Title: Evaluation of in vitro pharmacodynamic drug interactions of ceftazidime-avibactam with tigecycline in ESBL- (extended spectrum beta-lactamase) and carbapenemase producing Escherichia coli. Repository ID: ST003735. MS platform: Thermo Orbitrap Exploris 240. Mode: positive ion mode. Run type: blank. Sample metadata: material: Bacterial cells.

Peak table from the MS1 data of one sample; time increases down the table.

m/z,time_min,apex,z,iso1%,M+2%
216.106,1.89,4.0e4,-,-,-
98.060,1.90,2.6e5,-,-,-
158.154,1.90,7.1e4,-,-,-
122.063,1.90,4.3e4,-,-,-
261.160,1.90,3.5e4,-,-,-
168.093,1.92,4.0e4,-,-,-
114.128,1.92,3.7e4,-,-,-
226.107,1.92,3.5e4,-,-,-
194.140,1.93,4.9e4,-,-,-
156.113,1.93,4.6e4,-,-,-
367.201,1.93,3.4e4,-,-,-
241.118,1.95,4.8e4,-,-,-
182.117,1.95,3.6e4,-,-,-
188.092,1.95,3.5e4,-,-,-
60.044,1.97,1.1e6,-,-,-
98.060,1.97,2.6e5,-,-,-
228.417,1.97,8.3e4,-,-,-
230.121,1.97,3.8e4,-,-,-
253.118,1.97,3.7e4,-,-,-
319.201,1.98,4.4e4,-,-,-
225.160,2.00,5.4e4,-,-,-
234.153,2.00,3.5e4,-,-,-
344.228,2.01,8.2e4,-,-,-
167.081,2.01,5.8e4,-,-,-
139.050,2.01,4.8e4,-,-,-
236.139,2.01,4.2e4,-,-,-
279.131,2.01,3.4e4,-,-,-
261.144,2.01,3.4e4,-,-,-
294.181,2.03,4.4e4,-,-,-
226.107,2.03,3.8e4,-,-,-
135.027,2.03,3.8e4,-,-,-
200.111,2.03,3.7e4,-,-,-
246.132,2.03,3.3e4,-,-,-
60.044,2.04,1.1e6,-,-,-
122.084,2.04,1.0e5,-,-,-
141.066,2.04,6.0e4,-,-,-
132.105,2.04,5.0e4,-,-,-
288.192,2.04,4.1e4,-,-,-
141.102,2.06,1.4e5,-,-,-
117.077,2.06,4.2e4,-,-,-
266.157,2.06,3.4e4,-,-,-
151.086,2.06,3.3e4,-,-,-
328.194,2.07,3.8e4,-,-,-
116.076,2.09,6.5e4,-,-,-
134.035,2.09,4.6e4,-,-,-
122.099,2.09,4.3e4,-,-,-
245.113,2.09,3.9e4,-,-,-
89.042,2.09,3.5e4,-,-,-
116.068,2.10,2.1e5,-,-,-
380.337,2.10,4.2e4,-,-,-
230.121,2.10,4.0e4,-,-,-
129.074,2.10,3.8e4,-,-,-
130.050,2.12,1.3e6,-,-,-
142.097,2.12,4.0e4,-,-,-
122.070,2.12,3.9e4,-,-,-
202.107,2.12,3.6e4,-,-,-
60.044,2.13,1.1e6,-,-,-
490.817,2.13,5.3e4,-,-,-
124.039,2.13,4.1e4,-,-,-
218.150,2.13,3.7e4,-,-,-
106.050,2.15,8.4e5,-,-,-
105.074,2.15,6.9e4,-,-,-
253.128,2.15,6.7e4,-,-,-
334.220,2.15,3.7e4,-,-,-
180.113,2.15,3.6e4,-,-,-
219.076,2.15,3.5e4,-,-,-
275.110,2.17,7.9e4,-,-,-
259.201,2.17,5.4e4,-,-,-
84.081,2.18,3.1e5,-,-,-
143.118,2.18,7.5e4,-,-,-
288.192,2.18,4.1e4,-,-,-
174.076,2.18,3.8e4,-,-,-
284.197,2.18,3.7e4,-,-,-
100.076,2.20,7.1e5,-,-,-
157.133,2.20,5.2e4,-,-,-
291.084,2.20,3.4e4,-,-,-
298.186,2.20,3.4e4,-,-,-
85.076,2.20,3.2e4,-,-,-
74.060,2.21,7.9e5,-,-,-
76.039,2.21,7.2e5,-,-,-
208.108,2.21,4.4e4,-,-,-
117.077,2.21,3.8e4,-,-,-
236.128,2.21,3.5e4,-,-,-
269.186,2.21,3.2e4,-,-,-
121.065,2.23,9.6e4,-,-,-
408.368,2.23,4.2e4,-,-,-
134.106,2.23,3.9e4,-,-,-
200.111,2.23,3.8e4,-,-,-
100.050,2.23,3.5e4,-,-,-
554.175,2.23,3.2e4,-,-,-
110.060,2.24,3.3e4,-,-,-
116.069,2.26,4.7e5,-,-,-
147.076,2.26,4.8e4,-,-,-
367.201,2.26,3.3e4,-,-,-
480.353,2.27,3.8e4,-,-,-
180.077,2.27,3.3e4,-,-,-
116.068,2.29,3.6e5,-,-,-
98.060,2.29,2.3e5,-,-,-
136.062,2.29,9.5e4,-,-,-
319.201,2.29,4.3e4,-,-,-
